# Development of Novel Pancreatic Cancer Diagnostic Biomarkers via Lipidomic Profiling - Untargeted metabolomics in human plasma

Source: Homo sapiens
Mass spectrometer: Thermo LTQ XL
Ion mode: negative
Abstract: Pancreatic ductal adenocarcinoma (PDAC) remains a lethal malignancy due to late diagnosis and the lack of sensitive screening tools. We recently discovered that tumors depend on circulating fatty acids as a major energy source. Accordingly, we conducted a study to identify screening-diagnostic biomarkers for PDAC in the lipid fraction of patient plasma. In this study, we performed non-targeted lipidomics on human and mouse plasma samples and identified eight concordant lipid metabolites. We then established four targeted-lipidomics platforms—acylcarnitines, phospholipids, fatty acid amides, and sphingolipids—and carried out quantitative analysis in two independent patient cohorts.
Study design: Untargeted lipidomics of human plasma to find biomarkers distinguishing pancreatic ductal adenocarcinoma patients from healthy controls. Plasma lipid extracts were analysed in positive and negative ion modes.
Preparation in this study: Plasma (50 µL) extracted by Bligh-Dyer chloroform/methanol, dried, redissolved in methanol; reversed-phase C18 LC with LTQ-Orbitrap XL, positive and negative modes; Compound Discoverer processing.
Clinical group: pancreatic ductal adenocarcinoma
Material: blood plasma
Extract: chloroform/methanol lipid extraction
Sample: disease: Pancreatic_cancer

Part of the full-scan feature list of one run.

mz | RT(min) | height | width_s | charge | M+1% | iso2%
213.0 | 3.16 | 6.7e4 | 9 | - | - | -
243.2 | 3.17 | 1.1e5 | 25 | - | - | -
295.2 | 3.21 | 2.3e5 | 7 | - | - | -
241.2 | 3.21 | 1.6e5 | 6 | - | - | -
229.2 | 3.21 | 1.3e5 | 76 | - | - | -
105.0 | 3.21 | 7.9e4 | 22 | - | - | -
250.1 | 3.22 | 8.4e5 | 7 | 1 | 15 | -
325.2 | 3.22 | 2.1e5 | 11 | - | - | -
293.2 | 3.22 | 1.2e5 | 6 | - | - | -
343.2 | 3.28 | 1.6e5 | 10 | - | - | -
277.2 | 3.33 | 1.6e5 | 5 | - | - | -
243.2 | 3.33 | 1.4e5 | 13 | - | - | -
364.3 | 3.33 | 1.3e5 | 5 | - | - | -
323.2 | 3.34 | 6.4e5 | 5 | - | - | -
313.1 | 3.34 | 4.8e5 | 5 | - | - | -
315.1 | 3.34 | 1.8e5 | 5 | - | - | -
249.0 | 3.38 | 9.0e4 | 30 | - | - | -
297.2 | 3.42 | 1.7e5 | 8 | - | - | -
213.0 | 3.42 | 6.1e4 | 18 | - | - | -
339.2 | 3.43 | 2.3e5 | 9 | - | - | -
321.2 | 3.44 | 2.3e5 | 7 | - | - | -
243.2 | 3.47 | 1.8e5 | 5 | - | - | -
215.2 | 3.50 | 8.2e4 | 53 | - | - | -
257.2 | 3.51 | 2.1e5 | 47 | - | - | -
220.1 | 3.51 | 8.1e4 | 3 | - | - | -
145.1 | 3.51 | 5.8e4 | 12 | - | - | -
512.3 | 3.54 | 1.4e5 | 5 | - | - | -
586.3 | 3.55 | 8.8e4 | 3 | - | - | -
319.2 | 3.60 | 2.7e5 | 4 | - | - | -
159.1 | 3.64 | 6.1e4 | 7 | - | - | -
473.3 | 3.67 | 5.3e5 | 5 | 1 | 30 | -
538.3 | 3.67 | 2.7e5 | 6 | - | - | -
378.2 | 3.67 | 2.0e5 | 5 | - | - | -
269.2 | 3.67 | 1.1e5 | 13 | - | - | -
201.1 | 3.67 | 1.0e5 | 53 | - | - | -
283.2 | 3.67 | 7.5e4 | 20 | - | - | -
364.3 | 3.75 | 1.5e5 | 5 | - | - | -
249.1 | 3.75 | 1.3e5 | 5 | - | - | -
271.2 | 3.79 | 2.2e5 | 49 | - | - | -
612.3 | 3.79 | 9.6e4 | 2 | - | - | -
588.3 | 3.80 | 2.7e5 | 5 | 1 | 33 | -
524.3 | 3.80 | 1.2e5 | 4 | - | - | -
349.2 | 3.83 | 2.7e5 | 7 | - | - | -
500.3 | 3.83 | 1.6e5 | 5 | - | - | -
295.2 | 3.84 | 1.3e5 | 4 | - | - | -
564.3 | 3.85 | 8.1e5 | 5 | 1 | 29 | -
476.3 | 3.86 | 1.8e5 | 5 | - | - | -
554.3 | 3.86 | 1.0e5 | 3 | - | - | -
285.2 | 3.90 | 2.6e5 | 33 | - | - | -
283.2 | 3.90 | 5.7e4 | 3 | - | - | -
379.2 | 3.93 | 1.6e5 | 3 | - | - | -
369.2 | 3.94 | 9.2e4 | 3 | - | - | -
311.3 | 3.95 | 6.9e4 | 18 | - | - | -
541.3 | 4.04 | 7.1e5 | 6 | - | - | -
540.3 | 4.07 | 2.8e6 | 6 | - | - | -
452.3 | 4.07 | 2.1e5 | 4 | - | - | -
530.3 | 4.07 | 1.5e5 | 8 | - | - | -
542.3 | 4.07 | 1.3e5 | 5 | - | - | -
313.3 | 4.13 | 2.4e5 | 5 | - | - | -
297.2 | 4.13 | 2.3e5 | 4 | - | - | -
173.1 | 4.14 | 1.5e5 | 9 | - | - | -
187.1 | 4.14 | 1.0e5 | 18 | - | - | -
311.3 | 4.14 | 6.4e4 | 16 | - | - | -
566.3 | 4.15 | 6.1e5 | 5 | 1 | 31 | -
478.3 | 4.15 | 8.6e4 | 2 | - | - | -
325.3 | 4.15 | 7.9e4 | 20 | - | - | -
391.3 | 4.15 | 7.6e4 | 5 | - | - | -
301.2 | 4.18 | 3.9e5 | 4 | - | - | -
389.2 | 4.18 | 1.9e5 | 3 | - | - | -
269.2 | 4.18 | 6.3e4 | 4 | - | - | -
271.2 | 4.19 | 9.4e5 | 4 | 1 | 16 | -
277.2 | 4.23 | 8.0e4 | 2 | - | - | -
103.0 | 4.23 | 6.7e4 | 11 | - | - | -
215.2 | 4.25 | 5.7e4 | 5 | - | - | -
436.3 | 4.26 | 9.5e4 | 3 | - | - | -
409.3 | 4.26 | 8.2e4 | 2 | - | - | -
360.3 | 4.30 | 6.3e4 | 2 | - | - | -
554.3 | 4.30 | 6.3e4 | 2 | - | - | -
314.3 | 4.33 | 4.7e4 | 6 | - | - | -
465.3 | 4.35 | 1.1e5 | 8 | - | - | -
363.2 | 4.38 | 6.2e5 | 5 | 1 | 24 | -
365.2 | 4.38 | 2.0e5 | 6 | - | - | -
395.2 | 4.38 | 9.8e4 | 3 | - | - | -
327.2 | 4.39 | 1.5e6 | 4 | 1 | 26 | -
659.5 | 4.42 | 1.5e5 | 6 | - | - | -
568.4 | 4.42 | 1.0e5 | 3 | - | - | -
303.2 | 4.43 | 9.1e5 | 5 | 1 | 21 | -
339.2 | 4.43 | 1.8e5 | 10 | - | - | -
349.3 | 4.46 | 2.1e6 | 4 | 1 | 20 | -
351.3 | 4.46 | 6.5e5 | 4 | 1 | 18 | -
359.3 | 4.48 | 8.2e5 | 4 | 1 | 23 | -
391.3 | 4.48 | 3.5e5 | 4 | - | - | -
479.4 | 4.48 | 1.7e5 | 6 | - | - | -
279.2 | 4.49 | 1.4e6 | 3 | 1 | 22 | -
313.3 | 4.49 | 3.7e5 | 24 | - | - | -
315.2 | 4.49 | 2.6e5 | 2 | - | - | -
341.3 | 4.50 | 4.4e5 | 8 | - | - | -
299.3 | 4.50 | 3.7e5 | 4 | - | - | -
445.3 | 4.50 | 2.9e5 | 11 | - | - | -
325.2 | 4.50 | 1.8e5 | 3 | - | - | -
329.2 | 4.53 | 3.0e5 | 3 | - | - | -
480.3 | 4.53 | 1.5e5 | 3 | - | - | -
467.4 | 4.53 | 1.2e5 | 3 | - | - | -
271.2 | 4.53 | 9.0e4 | 13 | - | - | -
568.4 | 4.54 | 7.3e5 | 5 | 1 | 26 | -
243.2 | 4.56 | 7.3e4 | 10 | - | - | -
173.1 | 4.57 | 1.4e5 | 9 | - | - | -
229.2 | 4.57 | 8.7e4 | 9 | - | - | -
187.1 | 4.57 | 7.7e4 | 6 | - | - | -
201.1 | 4.57 | 7.5e4 | 8 | - | - | -
465.3 | 4.60 | 1.0e6 | 6 | 1 | 30 | -
493.4 | 4.60 | 8.8e4 | 8 | - | - | -
187.1 | 4.62 | 6.8e4 | 10 | - | - | -
215.2 | 4.63 | 5.7e4 | 5 | - | - | -
329.2 | 4.64 | 8.5e4 | 2 | - | - | -
299.3 | 4.68 | 3.9e5 | 7 | 1 | 19 | -
363.3 | 4.71 | 2.1e5 | 3 | - | - | -
441.4 | 4.74 | 3.2e5 | 4 | - | - | -
580.3 | 4.74 | 1.3e5 | 2 | - | - | -
297.2 | 4.74 | 1.2e5 | 5 | - | - | -
255.2 | 4.75 | 7.8e5 | 3 | - | - | -
313.3 | 4.75 | 2.4e5 | 10 | - | - | -
301.2 | 4.75 | 2.1e5 | 2 | - | - | -
473.4 | 4.75 | 1.2e5 | 4 | - | - | -
507.4 | 4.75 | 1.0e5 | 4 | - | - | -
181.0 | 4.76 | 1.3e5 | 14 | - | - | -
356.3 | 4.76 | 1.0e5 | 6 | - | - | -
325.3 | 4.77 | 2.5e5 | 6 | - | - | -
331.3 | 4.81 | 4.7e5 | 3 | - | - | -
317.2 | 4.81 | 2.8e5 | 6 | - | - | -
353.3 | 4.81 | 1.9e5 | 10 | - | - | -
281.2 | 4.82 | 3.7e6 | 3 | 1 | 19 | -
327.3 | 4.82 | 8.1e5 | 3 | 1 | 19 | -
113.0 | 4.82 | 6.0e5 | 19 | - | - | -
341.3 | 4.82 | 5.7e5 | 11 | 1 | 20 | -
355.3 | 4.82 | 5.0e5 | 8 | - | - | -
369.3 | 4.82 | 4.2e5 | 11 | - | - | -
383.4 | 4.82 | 2.6e5 | 12 | - | - | -
563.5 | 4.82 | 2.2e5 | 2 | - | - | -
409.4 | 4.82 | 2.1e5 | 5 | - | - | -
447.3 | 4.82 | 1.4e5 | 5 | - | - | -
381.3 | 4.82 | 1.4e5 | 12 | - | - | -
367.3 | 4.82 | 1.4e5 | 11 | - | - | -
355.3 | 4.85 | 4.3e5 | 4 | - | - | -
425.4 | 4.85 | 2.2e5 | 5 | - | - | -
397.4 | 4.86 | 4.4e5 | 5 | - | - | -
595.5 | 4.86 | 1.6e5 | 6 | - | - | -
393.3 | 4.87 | 1.6e5 | 3 | - | - | -
433.3 | 4.88 | 1.8e5 | 3 | - | - | -
229.2 | 4.90 | 9.2e4 | 19 | - | - | -
257.2 | 4.90 | 9.2e4 | 23 | - | - | -
215.2 | 4.90 | 7.9e4 | 22 | - | - | -
173.1 | 4.91 | 1.3e5 | 16 | - | - | -
201.1 | 4.91 | 7.9e4 | 15 | - | - | -
377.3 | 4.96 | 3.1e6 | 5 | 1 | 21 | -
379.3 | 4.96 | 1.0e6 | 5 | 1 | 20 | -
404.3 | 4.96 | 2.9e5 | 5 | 1 | 23 | -
387.3 | 4.97 | 7.0e5 | 5 | 1 | 21 | -
103.0 | 4.99 | 5.9e4 | 13 | - | - | -
409.3 | 5.08 | 2.5e5 | 4 | 1 | 28 | -
411.4 | 5.09 | 1.9e5 | 5 | 1 | 27 | -
447.4 | 5.09 | 1.1e5 | 4 | - | - | -
423.3 | 5.12 | 1.0e5 | 4 | - | - | -
145.1 | 5.16 | 4.0e4 | 4 | - | - | -
173.1 | 5.19 | 1.2e5 | 6 | - | - | -
187.1 | 5.19 | 8.9e4 | 20 | - | - | -
243.2 | 5.19 | 7.0e4 | 13 | - | - | -
215.2 | 5.19 | 6.5e4 | 7 | - | - | -
229.2 | 5.20 | 8.6e4 | 4 | - | - | -
201.1 | 5.20 | 7.6e4 | 6 | - | - | -
250.1 | 5.20 | 5.1e4 | 11 | - | - | -
117.0 | 5.23 | 4.7e4 | 4 | - | - | -
397.4 | 5.24 | 1.2e5 | 16 | - | - | -
411.4 | 5.27 | 2.1e5 | 8 | - | - | -
397.4 | 5.28 | 1.6e5 | 2 | - | - | -
395.4 | 5.28 | 5.3e4 | 6 | - | - | -
283.3 | 5.29 | 4.4e5 | 4 | 1 | 16 | -
319.2 | 5.29 | 1.1e5 | 4 | - | - | -
425.4 | 5.29 | 8.3e4 | 14 | - | - | -
381.3 | 5.29 | 6.5e4 | 8 | - | - | -
329.3 | 5.30 | 9.1e4 | 4 | - | - | -
409.4 | 5.30 | 5.7e4 | 5 | - | - | -
139.0 | 5.30 | 5.2e4 | 5 | - | - | -
165.0 | 5.31 | 5.1e4 | 4 | - | - | -
353.3 | 5.34 | 4.3e5 | 5 | 1 | 24 | -
229.2 | 5.34 | 7.9e4 | 4 | - | - | -
309.3 | 5.34 | 7.4e4 | 3 | - | - | -
321.3 | 5.34 | 6.4e4 | 2 | - | - | -
229.2 | 5.38 | 1.2e5 | 7 | - | - | -
257.2 | 5.38 | 1.0e5 | 12 | - | - | -
173.1 | 5.40 | 1.7e5 | 4 | - | - | -
201.1 | 5.40 | 1.1e5 | 7 | - | - | -
187.1 | 5.41 | 1.1e5 | 8 | - | - | -
215.2 | 5.41 | 8.7e4 | 10 | - | - | -
159.1 | 5.41 | 5.5e4 | 7 | - | - | -
173.1 | 5.43 | 1.5e5 | 3 | - | - | -
243.2 | 5.43 | 1.0e5 | 10 | - | - | -
369.3 | 5.44 | 2.0e5 | 17 | - | - | -
187.1 | 5.44 | 1.1e5 | 14 | - | - | -
285.2 | 5.44 | 1.0e5 | 22 | - | - | -
243.2 | 5.44 | 9.6e4 | 22 | - | - | -
271.2 | 5.44 | 9.3e4 | 13 | - | - | -
299.3 | 5.44 | 9.1e4 | 29 | - | - | -
313.3 | 5.44 | 8.0e4 | 29 | - | - | -
215.1 | 5.44 | 7.6e4 | 12 | - | - | -
201.1 | 5.44 | 6.1e4 | 13 | - | - | -
139.0 | 5.49 | 5.7e4 | 31 | - | - | -
165.0 | 5.49 | 5.6e4 | 25 | - | - | -
419.3 | 5.49 | 5.3e4 | 15 | - | - | -
405.3 | 5.49 | 5.3e4 | 12 | - | - | -
91.0 | 5.52 | 3.9e4 | 3 | - | - | -
885.5 | 5.58 | 9.0e4 | 9 | 1 | 44 | -
91.0 | 5.71 | 3.6e4 | 6 | - | - | -
117.0 | 5.74 | 4.1e4 | 16 | - | - | -
425.4 | 5.74 | 3.4e4 | 23 | - | - | -
355.3 | 5.75 | 4.8e4 | 12 | - | - | -
145.1 | 5.75 | 3.3e4 | 7 | - | - | -
381.3 | 5.80 | 3.7e4 | 3 | - | - | -
557.5 | 5.85 | 5.1e4 | 6 | - | - | -
103.0 | 5.93 | 3.8e4 | 27 | - | - | -
257.2 | 5.96 | 5.4e4 | 27 | - | - | -
271.2 | 6.01 | 5.1e4 | 55 | - | - | -
313.3 | 6.01 | 4.0e4 | 49 | - | - | -
293.2 | 6.01 | 3.3e4 | 44 | - | - | -
719.5 | 6.02 | 9.5e4 | 7 | 1 | 40 | -
257.2 | 6.02 | 6.0e4 | 21 | - | - | -
327.3 | 6.02 | 4.1e4 | 44 | - | - | -
643.6 | 6.06 | 5.7e4 | 5 | - | - | -
341.3 | 6.10 | 3.0e4 | 40 | - | - | -
229.2 | 6.12 | 6.9e4 | 7 | - | - | -
173.1 | 6.13 | 1.1e5 | 38 | - | - | -
425.4 | 6.14 | 2.8e4 | 6 | - | - | -
745.5 | 6.15 | 1.0e5 | 7 | 1 | 38 | -
229.2 | 6.23 | 7.0e4 | 3 | - | - | -
173.1 | 6.27 | 1.1e5 | 9 | - | - | -
181.0 | 6.27 | 5.1e4 | 60 | - | - | -
103.0 | 6.27 | 3.5e4 | 16 | - | - | -
249.0 | 6.29 | 3.4e4 | 11 | - | - | -
215.2 | 6.39 | 5.3e4 | 15 | - | - | -
733.5 | 6.39 | 3.0e4 | 3 | - | - | -
173.1 | 6.41 | 1.2e5 | 5 | - | - | -
229.2 | 6.41 | 7.7e4 | 22 | - | - | -
243.2 | 6.41 | 6.6e4 | 57 | - | - | -
257.2 | 6.41 | 6.0e4 | 15 | - | - | -
213.0 | 6.42 | 2.5e4 | 57 | - | - | -
383.4 | 6.48 | 3.0e4 | 5 | - | - | -
145.1 | 6.49 | 5.2e4 | 50 | - | - | -
159.1 | 6.49 | 5.0e4 | 47 | - | - | -
131.1 | 6.50 | 2.9e4 | 13 | - | - | -
138.0 | 6.53 | 3.6e4 | 31 | - | - | -
91.0 | 6.53 | 2.8e4 | 5 | - | - | -
824.5 | 6.54 | 4.7e4 | 8 | - | - | -
201.1 | 6.60 | 5.5e4 | 3 | - | - | -
243.2 | 6.60 | 3.9e4 | 4 | - | - | -
169.0 | 6.67 | 1.9e4 | 43 | - | - | -
747.6 | 6.74 | 2.6e5 | 9 | 1 | 45 | 10
91.0 | 6.74 | 2.5e4 | 35 | - | - | -
737.5 | 6.74 | 1.6e4 | 6 | - | - | -
367.4 | 6.74 | 1.3e4 | 4 | - | - | -
395.4 | 6.74 | 1.0e4 | 5 | - | - | -
381.4 | 6.74 | 9.4e3 | 4 | - | - | -
850.6 | 6.83 | 6.7e4 | 7 | 1 | 47 | -
313.3 | 6.83 | 1.2e4 | 9 | - | - | -
239.1 | 6.84 | 1.6e4 | 33 | - | - | -
773.6 | 6.87 | 1.4e4 | 4 | - | - | -
582.5 | 6.95 | 1.6e4 | 5 | - | - | -
826.6 | 6.96 | 1.1e5 | 8 | 1 | 46 | 13
802.6 | 7.09 | 1.4e5 | 11 | 1 | 45 | 12
155.0 | 7.09 | 8.4e3 | 5 | - | - | -
250.1 | 7.18 | 1.2e5 | 35 | 1 | 15 | -
829.6 | 7.23 | 1.5e4 | 7 | - | - | -
187.1 | 7.25 | 4.4e4 | 10 | - | - | -
138.0 | 7.25 | 2.4e4 | 7 | - | - | -
201.1 | 7.26 | 3.6e4 | 8 | - | - | -
293.2 | 7.27 | 2.0e4 | 8 | - | - | -
229.2 | 7.35 | 3.1e4 | 4 | - | - | -
722.5 | 7.38 | 1.9e5 | 5 | 1 | 45 | -
439.4 | 7.38 | 2.9e4 | 8 | - | - | -
369.3 | 7.38 | 2.6e4 | 12 | - | - | -
423.4 | 7.39 | 5.0e4 | 10 | - | - | -
828.6 | 7.40 | 4.1e4 | 19 | - | - | -
395.4 | 7.41 | 6.3e4 | 11 | - | - | -
409.4 | 7.41 | 5.8e4 | 10 | - | - | -
437.4 | 7.41 | 4.3e4 | 10 | - | - | -
367.4 | 7.41 | 3.0e4 | 7 | - | - | -
453.4 | 7.41 | 2.8e4 | 9 | - | - | -
451.5 | 7.41 | 2.4e4 | 7 | - | - | -
113.0 | 7.42 | 7.9e5 | 9 | - | - | -
748.5 | 7.46 | 1.3e5 | 8 | 1 | 47 | -
130.0 | 7.47 | 2.7e4 | 3 | - | - | -
381.4 | 7.48 | 6.4e4 | 11 | - | - | -
299.3 | 7.48 | 4.6e4 | 11 | - | - | -
271.2 | 7.48 | 3.9e4 | 18 | - | - | -
285.2 | 7.49 | 4.1e4 | 22 | - | - | -
257.2 | 7.49 | 3.9e4 | 13 | - | - | -
313.3 | 7.49 | 3.5e4 | 18 | - | - | -
327.3 | 7.49 | 3.4e4 | 18 | - | - | -
341.3 | 7.49 | 3.2e4 | 17 | - | - | -
355.3 | 7.49 | 3.1e4 | 14 | - | - | -
201.1 | 7.49 | 2.8e4 | 17 | - | - | -
181.0 | 7.49 | 2.8e4 | 10 | - | - | -
215.2 | 7.49 | 2.7e4 | 3 | - | - | -
139.0 | 7.49 | 2.6e4 | 4 | - | - | -
243.2 | 7.50 | 3.6e4 | 18 | - | - | -
229.2 | 7.51 | 3.6e4 | 8 | - | - | -
187.1 | 7.52 | 3.0e4 | 28 | - | - | -
243.2 | 7.54 | 3.8e4 | 28 | - | - | -
293.2 | 7.54 | 2.3e4 | 10 | - | - | -
229.2 | 7.56 | 4.4e4 | 14 | - | - | -
201.1 | 7.56 | 4.4e4 | 12 | - | - | -
257.2 | 7.56 | 3.5e4 | 10 | - | - | -
91.0 | 7.56 | 1.8e4 | 25 | - | - | -
215.2 | 7.57 | 3.5e4 | 12 | - | - | -
775.6 | 7.63 | 6.6e4 | 8 | 1 | 45 | -
778.6 | 7.69 | 1.9e4 | 6 | - | - | -
878.6 | 7.71 | 1.6e4 | 4 | - | - | -
804.6 | 7.81 | 9.5e4 | 11 | 1 | 45 | 13
155.0 | 7.81 | 7.6e3 | 6 | - | - | -
854.6 | 7.93 | 5.2e4 | 10 | 1 | 50 | -
327.3 | 8.03 | 1.3e4 | 11 | - | - | -
239.1 | 8.05 | 1.6e4 | 39 | - | - | -
250.1 | 8.13 | 1.3e5 | 47 | 1 | 15 | -
830.6 | 8.13 | 7.7e4 | 14 | 1 | 49 | -
91.0 | 8.13 | 1.7e4 | 13 | - | - | -
215.2 | 8.26 | 3.7e4 | 10 | - | - | -
173.1 | 8.27 | 1.1e5 | 8 | - | - | -
243.2 | 8.29 | 4.3e4 | 5 | - | - | -
201.1 | 8.33 | 6.0e4 | 11 | - | - | -
173.1 | 8.34 | 1.2e5 | 12 | - | - | -
271.2 | 8.34 | 4.4e4 | 50 | - | - | -
131.1 | 8.34 | 2.7e4 | 52 | - | - | -
293.2 | 8.34 | 2.6e4 | 50 | - | - | -
327.3 | 8.35 | 2.7e4 | 49 | - | - | -
201.1 | 8.37 | 6.1e4 | 9 | - | - | -
243.2 | 8.37 | 4.9e4 | 17 | - | - | -
215.2 | 8.37 | 4.8e4 | 6 | - | - | -
750.5 | 8.42 | 2.8e4 | 5 | - | - | -
201.1 | 8.54 | 5.0e4 | 3 | - | - | -
215.2 | 8.55 | 4.0e4 | 11 | - | - | -
169.0 | 8.55 | 1.7e4 | 7 | - | - | -
173.1 | 8.61 | 1.1e5 | 8 | - | - | -
201.1 | 8.61 | 5.6e4 | 5 | - | - | -
173.1 | 8.67 | 1.3e5 | 16 | - | - | -
187.1 | 8.67 | 8.2e4 | 50 | - | - | -
215.2 | 8.67 | 5.5e4 | 25 | - | - | -
159.1 | 8.67 | 5.0e4 | 51 | - | - | -
229.2 | 8.71 | 6.9e4 | 49 | - | - | -
201.1 | 8.71 | 6.8e4 | 8 | - | - | -
243.2 | 8.71 | 5.2e4 | 19 | - | - | -
145.1 | 8.71 | 5.0e4 | 52 | - | - | -
138.0 | 8.71 | 3.0e4 | 148 | - | - | -
341.3 | 8.71 | 2.2e4 | 37 | - | - | -
249.0 | 8.72 | 2.4e4 | 9 | - | - | -
803.6 | 8.85 | 4.5e4 | 9 | 1 | 46 | -
91.0 | 8.87 | 1.6e4 | 5 | - | - | -
829.6 | 9.01 | 2.2e4 | 9 | - | - | -
239.1 | 9.01 | 1.6e4 | 9 | - | - | -
832.6 | 9.06 | 1.7e4 | 9 | - | - | -
855.7 | 9.13 | 2.6e4 | 11 | - | - | -
243.2 | 9.24 | 4.3e4 | 12 | - | - | -
173.1 | 9.26 | 1.2e5 | 8 | - | - | -
201.1 | 9.27 | 6.2e4 | 15 | - | - | -
243.2 | 9.33 | 5.3e4 | 51 | - | - | -
181.0 | 9.47 | 7.2e4 | 62 | - | - | -
201.1 | 9.47 | 6.4e4 | 5 | - | - | -
215.2 | 9.47 | 5.1e4 | 17 | - | - | -
249.0 | 9.47 | 4.9e4 | 61 | - | - | -
139.0 | 9.47 | 3.0e4 | 17 | - | - | -
327.3 | 9.47 | 2.7e4 | 53 | - | - | -
213.0 | 9.47 | 2.5e4 | 148 | - | - | -
157.0 | 9.47 | 2.3e4 | 6 | - | - | -
341.3 | 9.60 | 1.8e4 | 6 | - | - | -
201.1 | 9.71 | 5.8e4 | 9 | - | - | -
293.2 | 9.77 | 2.8e4 | 69 | - | - | -
187.1 | 9.78 | 3.7e4 | 68 | - | - | -
215.2 | 9.89 | 4.6e4 | 16 | - | - | -
201.1 | 9.90 | 5.6e4 | 16 | - | - | -
157.0 | 9.96 | 2.0e4 | 16 | - | - | -
103.0 | 10.06 | 5.7e4 | 62 | - | - | -
105.0 | 10.06 | 1.9e4 | 4 | - | - | -
130.0 | 10.07 | 4.2e4 | 35 | - | - | -
139.0 | 10.10 | 2.5e4 | 35 | - | - | -
201.1 | 10.20 | 5.5e4 | 3 | - | - | -
243.2 | 10.20 | 4.4e4 | 9 | - | - | -
175.0 | 10.20 | 3.0e4 | 67 | - | - | -
327.3 | 10.20 | 2.1e4 | 10 | - | - | -
201.1 | 10.24 | 5.2e4 | 6 | - | - | -
131.1 | 10.24 | 1.8e4 | 4 | - | - | -
159.1 | 10.25 | 3.3e4 | 26 | - | - | -
831.7 | 10.38 | 3.2e4 | 12 | 1 | 46 | -
857.7 | 10.39 | 3.4e4 | 14 | 1 | 55 | -
169.0 | 10.41 | 1.6e4 | 13 | - | - | -
91.0 | 10.49 | 2.0e4 | 14 | - | - | -
131.1 | 10.53 | 1.7e4 | 11 | - | - | -
159.1 | 10.60 | 3.1e4 | 6 | - | - | -
201.1 | 10.61 | 5.8e4 | 25 | - | - | -
243.2 | 10.61 | 4.5e4 | 12 | - | - | -
215.2 | 10.61 | 4.3e4 | 43 | - | - | -
293.2 | 10.61 | 2.4e4 | 22 | - | - | -
327.3 | 10.61 | 2.3e4 | 23 | - | - | -
